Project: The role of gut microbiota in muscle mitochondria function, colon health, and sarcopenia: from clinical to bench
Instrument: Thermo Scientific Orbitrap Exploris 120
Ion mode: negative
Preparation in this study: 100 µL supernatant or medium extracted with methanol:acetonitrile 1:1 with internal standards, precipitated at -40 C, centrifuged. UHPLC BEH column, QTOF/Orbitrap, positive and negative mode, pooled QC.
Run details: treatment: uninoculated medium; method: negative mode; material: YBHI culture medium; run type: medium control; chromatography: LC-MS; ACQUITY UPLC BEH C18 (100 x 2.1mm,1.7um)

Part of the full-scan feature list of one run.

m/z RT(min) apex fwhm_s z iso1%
244.0 4.25 6.3e5 5 - -
461.7 4.25 6.1e5 4 1 18
393.2 4.25 4.7e5 3 - -
249.0 4.25 4.3e5 3 - -
320.1 4.25 4.2e5 3 - -
457.2 4.25 3.7e5 3 - -
596.8 4.25 3.3e5 3 - -
298.1 4.25 3.1e5 3 - -
662.2 4.25 3.1e5 3 - -
427.2 4.25 2.9e5 4 - -
457.6 4.25 2.7e5 5 - -
416.7 4.25 2.5e5 5 - -
458.5 4.25 2.2e5 3 - -
579.8 4.25 2.0e5 5 - -
390.1 4.25 1.5e5 13 - -
386.1 4.26 2.3e6 3 1 16
301.2 4.26 1.7e6 3 - -
260.1 4.26 1.4e6 3 - -
519.3 4.26 1.2e6 3 1 22
290.1 4.26 1.0e6 5 1 23
490.2 4.26 9.5e5 5 1 29
259.1 4.26 6.8e5 5 - -
519.8 4.26 5.4e5 3 - -
443.1 4.26 4.6e5 4 - -
535.2 4.26 4.1e5 3 1 40
783.4 4.26 4.0e5 3 1 34
184.1 4.26 3.8e5 5 - -
667.3 4.26 3.1e5 3 - -
289.1 4.26 2.7e5 12 - -
329.0 4.26 2.5e5 3 - -
421.1 4.26 2.5e5 3 - -
642.3 4.26 2.2e5 4 - -
535.7 4.26 2.2e5 4 - -
775.8 4.26 2.1e5 3 - -
456.2 4.26 2.1e5 3 - -
469.6 4.26 1.9e5 3 - -
775.3 4.26 1.7e5 5 1 66
214.1 4.26 1.6e5 7 - -
391.7 4.26 1.6e5 5 - -
530.3 4.26 1.4e5 6 - -
